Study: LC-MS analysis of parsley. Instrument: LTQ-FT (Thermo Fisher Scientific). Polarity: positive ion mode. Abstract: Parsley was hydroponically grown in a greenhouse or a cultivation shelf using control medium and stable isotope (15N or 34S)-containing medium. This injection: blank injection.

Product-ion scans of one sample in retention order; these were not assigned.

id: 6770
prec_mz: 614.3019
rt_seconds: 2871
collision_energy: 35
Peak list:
596.3408 ... 100
595.4942 ... 42
498.4224 ... 41
581.9020 ... 40
572.7930 ... 36
574.6528 ... 32
316.2704 ... 25
597.4341 ... 20
569.4026 ... 19
467.8129 ... 17
541.3967 ... 16
571.3932 ... 13
395.4826 ... 11
552.3483 ... 9
488.7548 ... 9
405.0922 ... 6
568.3729 ... 4

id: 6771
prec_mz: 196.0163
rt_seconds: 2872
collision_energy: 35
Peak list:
138.0000 ... 100
154.9913 ... 53
139.0426 ... 13
178.1426 ... 8
151.1403 ... 6
88.9388 ... 6
152.0503 ... 6
172.9330 ... 6
177.1664 ... 4
119.0136 ... 4
110.0320 ... 3
135.1612 ... 3
167.9360 ... 3
137.0755 ... 3
132.9464 ... 2
134.0022 ... 2

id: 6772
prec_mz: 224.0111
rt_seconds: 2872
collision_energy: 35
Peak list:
182.9466 ... 100
207.1083 ... 16
208.0686 ... 7
153.0580 ... 6
200.7735 ... 5
205.1681 ... 5
152.0398 ... 3
212.1818 ... 3
164.9694 ... 2
154.0031 ... 2

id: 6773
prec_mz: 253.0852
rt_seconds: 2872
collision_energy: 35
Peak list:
235.2230 ... 100
225.1122 ... 64
150.9541 ... 56
212.0357 ... 44
174.9523 ... 30
197.1996 ... 30
195.0826 ... 25
211.1727 ... 23
231.9400 ... 18
193.0815 ... 17
238.0458 ... 17
232.7506 ... 16
89.1154 ... 13
133.1185 ... 12
165.1012 ... 10
237.0832 ... 9
224.1064 ... 9
183.1980 ... 9
160.9466 ... 8
116.9616 ... 8
141.0805 ... 7
109.1109 ... 7

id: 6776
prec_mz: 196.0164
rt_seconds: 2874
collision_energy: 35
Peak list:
137.9307 ... 100
154.8919 ... 70
139.1066 ... 11
178.0027 ... 10
151.9210 ... 6
109.9731 ... 6
177.0582 ... 6
168.0148 ... 4
186.7862 ... 4
163.1477 ... 3
164.1605 ... 3
89.1061 ... 3
120.9821 ... 2
161.2087 ... 2

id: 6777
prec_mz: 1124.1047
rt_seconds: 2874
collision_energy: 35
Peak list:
992.2346 ... 100
1105.9329 ... 77
879.0471 ... 52
1048.6920 ... 29
892.2100 ... 21
1107.6885 ... 9

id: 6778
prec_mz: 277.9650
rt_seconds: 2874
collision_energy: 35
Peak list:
235.1732 ... 100
237.1245 ... 78
259.0306 ... 28
260.1491 ... 25
254.8997 ... 13
231.2732 ... 11
249.1077 ... 8
222.2168 ... 7
232.1762 ... 6
200.0406 ... 5
139.0423 ... 5
176.0762 ... 5
249.9511 ... 4
147.1142 ... 3
160.0370 ... 3
161.2008 ... 3
177.0421 ... 3
233.1687 ... 3
234.0493 ... 3
165.1409 ... 3
229.0194 ... 3
242.1128 ... 3

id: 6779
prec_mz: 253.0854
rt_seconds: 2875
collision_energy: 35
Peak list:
235.1078 ... 100
151.0060 ... 58
195.1516 ... 30
212.0209 ... 23
238.1728 ... 16
225.1555 ... 15
197.0267 ... 13
211.0099 ... 13
177.1103 ... 11
129.0475 ... 11
206.9017 ... 10
117.8814 ... 8
170.8856 ... 8
223.1707 ... 7
158.9650 ... 6
146.9466 ... 6
139.1835 ... 5
103.0180 ... 5
155.1360 ... 5
125.0507 ... 5
204.9079 ... 5
161.0254 ... 5

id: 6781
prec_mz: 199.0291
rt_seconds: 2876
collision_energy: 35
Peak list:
157.9049 ... 100
96.9642 ... 17
83.0175 ... 15
80.9889 ... 10
121.0658 ... 10
106.9796 ... 8
94.9616 ... 8
68.9823 ... 7
111.0447 ... 7
92.9772 ... 6
181.1623 ... 4
128.0727 ... 4
99.9856 ... 4
71.9739 ... 4
79.0246 ... 4
67.0215 ... 3
85.9844 ... 3
109.1295 ... 3
163.1522 ... 3
125.1562 ... 3
135.0981 ... 2

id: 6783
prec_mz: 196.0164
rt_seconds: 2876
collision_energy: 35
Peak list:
154.9438 ... 100
138.0014 ... 99
139.0005 ... 23
177.0948 ... 7
184.1891 ... 7
177.9266 ... 6
133.0468 ... 6
151.9856 ... 5
161.1210 ... 4
89.0545 ... 4
135.1506 ... 3
172.8750 ... 2
153.0630 ... 2
112.1531 ... 2

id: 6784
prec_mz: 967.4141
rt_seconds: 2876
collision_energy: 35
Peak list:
948.7417 ... 100
902.4088 ... 50
892.8564 ... 42
341.0393 ... 39
922.6241 ... 36
636.6338 ... 33
830.5753 ... 26
878.9203 ... 22
930.9381 ... 22
715.6601 ... 21
964.5139 ... 21
942.7219 ... 20
889.5094 ... 16
938.7417 ... 13
888.0493 ... 11
958.7610 ... 9

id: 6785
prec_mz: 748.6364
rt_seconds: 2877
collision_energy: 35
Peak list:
730.2164 ... 100
608.6198 ... 95
746.7228 ... 64
599.7917 ... 32
715.4232 ... 28
644.1157 ... 22
634.2720 ... 17
385.2032 ... 12
692.0691 ... 12
688.5838 ... 9
681.0425 ... 8
706.5516 ... 4
703.5197 ... 4
670.3228 ... 3

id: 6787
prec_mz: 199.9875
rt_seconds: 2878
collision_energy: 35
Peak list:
158.8618 ... 100

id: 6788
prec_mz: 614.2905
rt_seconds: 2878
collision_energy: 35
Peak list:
596.4585 ... 100
560.1917 ... 53
577.9067 ... 47
287.0020 ... 39
423.7750 ... 32
499.2667 ... 22
569.1445 ... 21
480.2870 ... 19
571.1650 ... 13
515.4459 ... 12
593.9232 ... 11
495.2751 ... 10
572.7300 ... 8
587.2225 ... 8
575.9225 ... 6
491.2440 ... 5
482.9430 ... 5

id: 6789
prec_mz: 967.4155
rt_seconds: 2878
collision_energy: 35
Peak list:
949.7272 ... 100
948.9316 ... 83
903.0977 ... 37
882.6485 ... 36
777.5627 ... 31
958.3419 ... 28
835.1244 ... 26
852.3857 ... 26
401.0269 ... 24
859.9706 ... 17
931.2745 ... 14

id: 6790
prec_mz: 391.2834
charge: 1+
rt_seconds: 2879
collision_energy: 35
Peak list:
149.0313 ... 100
149.9733 ... 77
350.9925 ... 56
374.2350 ... 48
166.9180 ... 30
310.3440 ... 26
167.9115 ... 20
345.9333 ... 16
347.2693 ... 15
348.2931 ... 14
299.3123 ... 11
382.8091 ... 9
329.6514 ... 8
319.9253 ... 7
328.3565 ... 7
375.1537 ... 7
371.6651 ... 6
131.0820 ... 6
270.7695 ... 5
357.0557 ... 5
305.1378 ... 4
368.8147 ... 4

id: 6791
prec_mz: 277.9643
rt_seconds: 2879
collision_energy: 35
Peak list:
236.8825 ... 100
235.2179 ... 62
260.2490 ... 12
231.2705 ... 11
222.9890 ... 5
247.1298 ... 5
122.9730 ... 4
250.0887 ... 4
177.0955 ... 3
210.9207 ... 3
233.1998 ... 3
153.8484 ... 3
222.0651 ... 3
164.9782 ... 3
171.1425 ... 2
165.9078 ... 2
217.2189 ... 2

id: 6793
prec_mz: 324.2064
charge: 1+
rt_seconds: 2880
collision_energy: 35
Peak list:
268.1889 ... 100
212.1450 ... 3

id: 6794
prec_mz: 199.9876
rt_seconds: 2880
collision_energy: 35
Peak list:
158.9227 ... 100

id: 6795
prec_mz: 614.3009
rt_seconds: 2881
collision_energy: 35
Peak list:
572.9255 ... 100
596.3304 ... 77
595.6185 ... 43
568.1672 ... 34
518.4266 ... 31
490.7849 ... 24
555.6490 ... 21
579.7894 ... 20
524.2063 ... 18
244.0910 ... 17
578.1996 ... 14
462.8793 ... 14
583.9422 ... 13
513.4777 ... 10
511.4070 ... 7
526.9577 ... 7
334.1328 ... 6

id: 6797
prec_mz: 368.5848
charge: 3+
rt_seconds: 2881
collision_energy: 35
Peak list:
351.3118 ... 100
350.2266 ... 79
327.1038 ... 57
332.4261 ... 20
257.0868 ... 17
328.2994 ... 12
346.9335 ... 12
324.9785 ... 10
364.9389 ... 9
291.0994 ... 8
227.2687 ... 8
322.0858 ... 8
295.1499 ... 7
239.2207 ... 7
270.3412 ... 6
307.1290 ... 6
121.1714 ... 6
315.2041 ... 6
323.1783 ... 6
336.3240 ... 5
352.6398 ... 5
346.2638 ... 4

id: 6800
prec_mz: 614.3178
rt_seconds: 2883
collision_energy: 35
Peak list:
397.2467 ... 100
577.9901 ... 97
595.9675 ... 86
593.1469 ... 71
576.8596 ... 42
274.0888 ... 42
596.8808 ... 34
322.3655 ... 33
586.3301 ... 33
585.3182 ... 27
569.6486 ... 24
504.7816 ... 24
567.8942 ... 23
497.8221 ... 21
568.7025 ... 21
518.4099 ... 20
541.2063 ... 17
588.6214 ... 14
303.1674 ... 13
287.3414 ... 11
330.1834 ... 9

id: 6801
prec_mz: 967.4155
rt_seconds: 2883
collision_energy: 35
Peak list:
948.8013 ... 100
921.1406 ... 67
860.1805 ... 24
951.9150 ... 22
940.8528 ... 20
952.9353 ... 20
949.6653 ... 17
895.5952 ... 12
868.5809 ... 10
638.0562 ... 5

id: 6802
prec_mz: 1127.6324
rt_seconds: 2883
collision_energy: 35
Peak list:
1110.0049 ... 100
996.2520 ... 93
955.6526 ... 63

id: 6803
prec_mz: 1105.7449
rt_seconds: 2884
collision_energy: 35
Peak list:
1064.0762 ... 100
1066.6191 ... 62
1017.1484 ... 37
973.7700 ... 20
931.8103 ... 17

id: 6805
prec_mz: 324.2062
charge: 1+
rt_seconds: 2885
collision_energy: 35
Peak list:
268.1788 ... 100
212.1431 ... 3

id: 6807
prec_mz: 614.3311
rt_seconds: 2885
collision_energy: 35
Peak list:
595.8939 ... 100
604.6077 ... 90
577.9614 ... 44
594.1889 ... 29
572.4066 ... 22
574.0555 ... 21
534.8290 ... 20
557.8272 ... 18
568.0685 ... 17
556.1402 ... 15
570.8781 ... 15
476.2028 ... 14
559.0096 ... 13
552.4119 ... 13
544.8200 ... 13
575.6154 ... 11
418.7803 ... 9
217.2167 ... 8
499.3452 ... 8
265.9910 ... 7
523.8925 ... 7
422.0656 ... 6

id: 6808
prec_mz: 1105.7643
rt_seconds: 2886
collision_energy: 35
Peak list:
1030.4056 ... 100
699.7595 ... 57
1045.1582 ... 21
1087.8882 ... 20

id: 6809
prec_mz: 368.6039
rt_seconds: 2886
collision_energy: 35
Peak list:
327.0887 ... 100
350.2724 ... 53
325.3102 ... 23
351.1111 ... 21
310.8418 ... 19
308.1177 ... 9
339.9152 ... 8
313.2161 ... 8
148.0825 ... 7
188.2026 ... 7
292.3512 ... 6
274.2128 ... 6
345.8590 ... 6
293.7194 ... 5
348.0024 ... 5
351.8794 ... 4
331.8515 ... 4
279.1053 ... 4
265.2766 ... 4
226.2560 ... 4
319.1467 ... 4
207.0860 ... 3

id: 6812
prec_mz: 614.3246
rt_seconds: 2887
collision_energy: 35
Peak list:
596.1699 ... 100
572.6574 ... 43
578.8887 ... 36
568.6509 ... 34
591.5994 ... 26
564.0151 ... 26
578.1387 ... 21
550.4080 ... 16
569.5637 ... 15
555.1671 ... 14
538.0394 ... 13
367.8200 ... 10
567.5471 ... 9
475.1578 ... 7
596.9340 ... 5
459.1831 ... 3
498.7267 ... 3

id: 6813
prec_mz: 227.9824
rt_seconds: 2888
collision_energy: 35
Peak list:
186.9507 ... 100
210.2288 ... 5

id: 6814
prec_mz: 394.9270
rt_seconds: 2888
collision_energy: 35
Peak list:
377.2317 ... 100
376.3150 ... 34
339.2302 ... 23
353.8829 ... 22
359.1989 ... 15
377.8602 ... 12
365.8074 ... 12
348.3251 ... 9
198.8662 ... 9
357.6941 ... 8
351.3639 ... 8
380.0892 ... 8
197.0159 ... 8
241.2222 ... 7
264.9936 ... 7
352.2809 ... 6
198.2289 ... 5
152.9373 ... 5
335.3585 ... 5
256.0099 ... 5
178.1159 ... 4
282.0941 ... 4

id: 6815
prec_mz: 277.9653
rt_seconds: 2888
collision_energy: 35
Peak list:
235.1485 ... 100
237.0808 ... 77
236.2587 ... 29
260.3200 ... 27
259.3257 ... 25
231.2775 ... 25
254.7346 ... 13
248.1596 ... 10
261.0027 ... 7
127.0430 ... 6
206.1054 ... 6
232.2154 ... 5
241.1842 ... 5
175.1098 ... 4
245.1689 ... 4
187.2255 ... 4
166.1108 ... 4
257.0900 ... 3
201.0833 ... 3
177.2301 ... 3
140.9311 ... 3
120.0891 ... 3

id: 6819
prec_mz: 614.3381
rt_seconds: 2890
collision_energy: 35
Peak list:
596.8884 ... 100
568.2055 ... 99
568.9882 ... 48
573.9352 ... 38
543.6797 ... 37
597.6895 ... 32
593.1126 ... 31
520.3122 ... 30
549.3404 ... 28
570.1048 ... 23
541.8232 ... 23
534.9177 ... 23
560.2571 ... 22
596.0236 ... 22
509.6568 ... 22
454.3164 ... 21
518.6203 ... 18
578.3821 ... 17
592.1987 ... 14
573.0625 ... 13
485.9818 ... 9
488.9765 ... 7

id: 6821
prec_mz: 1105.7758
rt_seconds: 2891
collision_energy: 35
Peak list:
1091.2866 ... 100
1039.5176 ... 74
1069.9852 ... 47
1091.9156 ... 34

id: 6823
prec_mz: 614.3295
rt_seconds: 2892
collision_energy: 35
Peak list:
596.2553 ... 100
597.0206 ... 89
567.7776 ... 81
568.4308 ... 61
605.5227 ... 41
582.8655 ... 35
572.9854 ... 28
266.9905 ... 26
516.3991 ... 26
286.1898 ... 24
556.7352 ... 23
509.7483 ... 20
476.7881 ... 18
523.4540 ... 17
554.8912 ... 16
517.8702 ... 14
458.3712 ... 12
585.8936 ... 10
337.1193 ... 10
417.3625 ... 9
578.6213 ... 8
440.2151 ... 8

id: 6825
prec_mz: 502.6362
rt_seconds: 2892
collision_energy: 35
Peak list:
484.1780 ... 100
444.1320 ... 61
486.2872 ... 48
460.8942 ... 37
485.2560 ... 28
281.1332 ... 28
474.6720 ... 26
380.8671 ... 26
457.0296 ... 22
463.3683 ... 21
476.7568 ... 17
404.7647 ... 16
367.8286 ... 15
441.3390 ... 15
461.7005 ... 13
451.0216 ... 11
353.1320 ... 11
291.1409 ... 10
480.2616 ... 10
455.9076 ... 9
328.3116 ... 8
487.1698 ... 6

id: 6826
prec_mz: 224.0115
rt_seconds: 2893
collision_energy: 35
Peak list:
182.9071 ... 100
207.1095 ... 16
208.1197 ... 6
153.1805 ... 6
205.1213 ... 4
200.8782 ... 4
206.2190 ... 3
164.9043 ... 2

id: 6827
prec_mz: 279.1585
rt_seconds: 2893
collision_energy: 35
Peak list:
204.8455 ... 100
167.0025 ... 58
148.9242 ... 45
261.2240 ... 44
238.0355 ... 13
235.1000 ... 9
221.0997 ... 8
251.0689 ... 6
191.0726 ... 5
233.2336 ... 5
223.0220 ... 4
264.2715 ... 3
201.0633 ... 3
179.0520 ... 3
262.1904 ... 3
195.1884 ... 3
238.9464 ... 3
202.2581 ... 3
135.1620 ... 2
137.0591 ... 2
263.0079 ... 2
209.1441 ... 2

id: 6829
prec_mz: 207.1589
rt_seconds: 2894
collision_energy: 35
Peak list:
151.1063 ... 100
132.9925 ... 58
144.9960 ... 37
88.9950 ... 26
189.1330 ... 15
165.9082 ... 6
165.0022 ... 5
161.0173 ... 3
179.1054 ... 3
190.9836 ... 3
183.8612 ... 2
119.0587 ... 2

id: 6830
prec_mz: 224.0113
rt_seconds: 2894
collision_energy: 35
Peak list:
182.9382 ... 100
207.1464 ... 18
208.1078 ... 9
152.9433 ... 7
152.0408 ... 5
206.0769 ... 5
205.2104 ... 3
166.9306 ... 3
210.1301 ... 3

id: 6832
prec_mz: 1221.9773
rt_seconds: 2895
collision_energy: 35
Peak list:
1090.2476 ... 100
990.0911 ... 55
978.2025 ... 31
878.1366 ... 26
778.2047 ... 13
879.2087 ... 13
890.1307 ... 13
991.1710 ... 11
1089.6403 ... 9
1091.1915 ... 6
767.2990 ... 5
979.4900 ... 5
645.9734 ... 5
554.2092 ... 4
766.1623 ... 4
1126.3541 ... 4
1175.8840 ... 4
1070.2678 ... 2
440.3256 ... 2
778.9382 ... 2

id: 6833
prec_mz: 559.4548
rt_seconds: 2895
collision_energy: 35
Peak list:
541.5574 ... 100
523.0751 ... 90
550.7105 ... 65
512.7043 ... 52
520.8948 ... 45
399.3181 ... 43
506.2803 ... 32
428.2169 ... 28
535.7074 ... 25
540.8788 ... 22
434.0350 ... 21
487.4448 ... 21
401.0976 ... 20
515.2818 ... 14
544.0596 ... 14
516.9609 ... 13
313.1750 ... 13
542.2674 ... 11
533.5034 ... 10
539.3176 ... 9
480.9370 ... 9
396.0308 ... 9

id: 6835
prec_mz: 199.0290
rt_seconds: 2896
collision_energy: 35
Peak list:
157.9012 ... 100
97.0681 ... 23
83.0203 ... 20
121.0194 ... 14
107.0118 ... 14
94.9999 ... 13
81.0420 ... 12
69.0464 ... 11
111.0944 ... 9
93.0115 ... 9
100.0055 ... 9
113.9792 ... 6
72.0934 ... 6
181.1677 ... 5
128.0849 ... 5
125.0705 ... 5
135.0467 ... 4
180.1693 ... 4
85.9857 ... 4
71.0116 ... 4
79.0209 ... 4
156.1302 ... 4

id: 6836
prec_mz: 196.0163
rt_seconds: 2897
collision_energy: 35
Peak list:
138.0389 ... 100
154.9223 ... 83
139.1532 ... 16
151.0662 ... 7
178.0971 ... 6
111.0283 ... 4
161.0899 ... 4
177.1443 ... 4
149.0806 ... 4
183.8993 ... 3
151.9373 ... 3
163.9409 ... 3
133.0497 ... 3
119.0387 ... 3
174.8336 ... 3
172.8835 ... 2
134.1717 ... 2

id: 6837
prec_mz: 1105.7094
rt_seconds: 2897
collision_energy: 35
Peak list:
1091.7766 ... 100
1088.4697 ... 65
901.8875 ... 22

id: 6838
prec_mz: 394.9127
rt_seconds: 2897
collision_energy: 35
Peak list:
377.0020 ... 100
377.6647 ... 23
349.3443 ... 20
353.7971 ... 17
380.2652 ... 17
289.1154 ... 13
209.1521 ... 9
265.1488 ... 7
336.2215 ... 7
197.2064 ... 7
334.3880 ... 7
158.9831 ... 6
355.1385 ... 6
169.0173 ... 5
269.1266 ... 5
331.2527 ... 5
198.8127 ... 4
357.0995 ... 4
198.0151 ... 4
291.2902 ... 4
358.3923 ... 3
337.0077 ... 3

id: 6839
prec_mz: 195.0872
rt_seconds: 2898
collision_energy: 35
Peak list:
137.9541 ... 100
177.1627 ... 13
132.9405 ... 11
153.9376 ... 8
151.0165 ... 7
88.9876 ... 6
135.0938 ... 5
110.0863 ... 3
174.0076 ... 3
166.9785 ... 2
148.9797 ... 2

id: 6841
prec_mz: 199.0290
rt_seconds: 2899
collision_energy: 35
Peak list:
157.9572 ... 100
82.9109 ... 20
97.0693 ... 20
81.0863 ... 12
121.0363 ... 12
68.9959 ... 12
107.0155 ... 12
93.0410 ... 10
128.1455 ... 9
113.9781 ... 8
111.0219 ... 8
95.1112 ... 7
100.0808 ... 6
181.0186 ... 5
78.8957 ... 5
72.0300 ... 5
125.1254 ... 4
66.9925 ... 4
180.1000 ... 4
86.0255 ... 4
98.1285 ... 3
71.0212 ... 3

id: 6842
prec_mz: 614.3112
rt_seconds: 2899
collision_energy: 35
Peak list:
595.8658 ... 100
425.3943 ... 73
572.8749 ... 71
603.3868 ... 59
500.0600 ... 52
500.9584 ... 49
335.9871 ... 42
578.1822 ... 41
573.6717 ... 40
599.0541 ... 37
482.7482 ... 36
509.7522 ... 36
576.4291 ... 35
411.1080 ... 31
531.7979 ... 31
481.0502 ... 26
521.4509 ... 24
520.5377 ... 24
590.4467 ... 21
374.2667 ... 19
506.3616 ... 17
421.7966 ... 17

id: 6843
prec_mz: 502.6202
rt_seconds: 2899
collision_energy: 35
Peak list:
485.5385 ... 100
483.9564 ... 46
376.6554 ... 44
276.9124 ... 28
358.2534 ... 28
458.9658 ... 23
447.2644 ... 22
462.3271 ... 21
493.2009 ... 20
466.8299 ... 19
478.9895 ... 19
449.2627 ... 18
476.5817 ... 15
437.3099 ... 14
397.3613 ... 12
481.3031 ... 12
408.9158 ... 11
421.4086 ... 9
442.2563 ... 9
355.2636 ... 9
419.3689 ... 8
460.8800 ... 8

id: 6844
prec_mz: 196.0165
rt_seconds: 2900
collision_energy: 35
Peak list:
137.9570 ... 100
154.9528 ... 84
139.0526 ... 18
151.9291 ... 7
178.1712 ... 6
88.8831 ... 6
133.0354 ... 5
150.9311 ... 5
177.1701 ... 4
162.9743 ... 3
84.0293 ... 3
187.0361 ... 2
95.0299 ... 2
149.8132 ... 2

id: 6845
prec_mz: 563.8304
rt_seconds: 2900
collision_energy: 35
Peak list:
545.1776 ... 100
518.2554 ... 52
546.0261 ... 46
519.5833 ... 38
370.9471 ... 34
534.1465 ... 30
516.9918 ... 25
265.3218 ... 22
487.0659 ... 18
514.9963 ... 13
528.2206 ... 13
542.9267 ... 13
328.8967 ... 10
313.0140 ... 9
522.5578 ... 9
501.3694 ... 9
502.8969 ... 6
536.8578 ... 5
492.8146 ... 5
392.3488 ... 5
450.2777 ... 5
341.2477 ... 4

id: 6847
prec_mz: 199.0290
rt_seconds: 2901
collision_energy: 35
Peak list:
157.9089 ... 100
82.9597 ... 22
97.0546 ... 17
106.9929 ... 13
111.0969 ... 11
121.0976 ... 11
80.9941 ... 10
95.0176 ... 10
68.9431 ... 10
93.0641 ... 8
114.1084 ... 6
128.0923 ... 6
79.0237 ... 6
72.0565 ... 5
66.9759 ... 4
181.1370 ... 4
125.0503 ... 4
86.0428 ... 3
135.1617 ... 3
163.0827 ... 3
122.1014 ... 3
139.0909 ... 2

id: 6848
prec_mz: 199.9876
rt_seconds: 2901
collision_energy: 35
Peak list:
158.8799 ... 100
157.9492 ... 3

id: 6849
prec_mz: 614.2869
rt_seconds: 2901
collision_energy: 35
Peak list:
595.7912 ... 100
597.3055 ... 56
599.2451 ... 51
596.6328 ... 41
572.6957 ... 37
567.8566 ... 37
472.9808 ... 32
514.2478 ... 27
571.4010 ... 24
552.7154 ... 21
496.7778 ... 18
554.6357 ... 15
412.1438 ... 15
605.7078 ... 14
556.8071 ... 12
455.7025 ... 12
209.2276 ... 12
505.9609 ... 12
468.2191 ... 11
517.8204 ... 10
530.9047 ... 8
578.5903 ... 8

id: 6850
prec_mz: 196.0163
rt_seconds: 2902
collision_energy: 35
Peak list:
138.0195 ... 100
154.9366 ... 86
139.0475 ... 15
178.0970 ... 8
184.1706 ... 6
132.9805 ... 6
151.1164 ... 6
151.9803 ... 5
89.0570 ... 5
149.1821 ... 4
172.8873 ... 4
176.9425 ... 3
168.1351 ... 3
95.0671 ... 3
163.0831 ... 3
160.9803 ... 3
109.9255 ... 3
135.9737 ... 3
159.9402 ... 3
134.9324 ... 2
179.8330 ... 2
134.1568 ... 2

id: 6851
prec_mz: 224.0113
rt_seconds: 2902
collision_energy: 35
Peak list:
182.9597 ... 100
207.0828 ... 24
208.0839 ... 15
153.1256 ... 11
205.9360 ... 6
151.8614 ... 6
200.9502 ... 5
205.1100 ... 5
193.1012 ... 3
165.1301 ... 2

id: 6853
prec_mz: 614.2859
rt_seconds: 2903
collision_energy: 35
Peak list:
595.9767 ... 100
364.2408 ... 95
596.5871 ... 85
568.4479 ... 83
443.3040 ... 67
581.4805 ... 66
386.7845 ... 61
312.2737 ... 56
572.9055 ... 48
470.1287 ... 37
595.1725 ... 36
569.3348 ... 36
578.0074 ... 24
521.8703 ... 23
349.1296 ... 20
555.9023 ... 19
567.1811 ... 18
374.3516 ... 16
356.2892 ... 16
571.4792 ... 14
423.3071 ... 10
485.8572 ... 6

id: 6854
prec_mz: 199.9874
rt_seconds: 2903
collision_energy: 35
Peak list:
158.8435 ... 100

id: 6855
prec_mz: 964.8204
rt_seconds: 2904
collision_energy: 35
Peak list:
918.4001 ... 100
926.9072 ... 57
920.7515 ... 57
955.2910 ... 43
945.9838 ... 26
928.5192 ... 16
790.1236 ... 14
939.6912 ... 8
911.2627 ... 5

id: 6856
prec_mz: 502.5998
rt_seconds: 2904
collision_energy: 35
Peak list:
484.0056 ... 100
485.2915 ... 71
456.0631 ... 60
307.9443 ... 37
466.2359 ... 33
458.0993 ... 20
486.7375 ... 18
460.9902 ... 17
428.3788 ... 15
457.1332 ... 12
343.3798 ... 12
359.3617 ... 10
441.0084 ... 8
482.1497 ... 7
440.0448 ... 6
237.0245 ... 6
473.7962 ... 6
286.3500 ... 5
281.1277 ... 5
363.1689 ... 5
421.7272 ... 4
283.9298 ... 3

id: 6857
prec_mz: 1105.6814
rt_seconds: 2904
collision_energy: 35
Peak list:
1059.0182 ... 100
1063.8086 ... 32
1088.3265 ... 7
1062.2996 ... 7
838.7180 ... 7
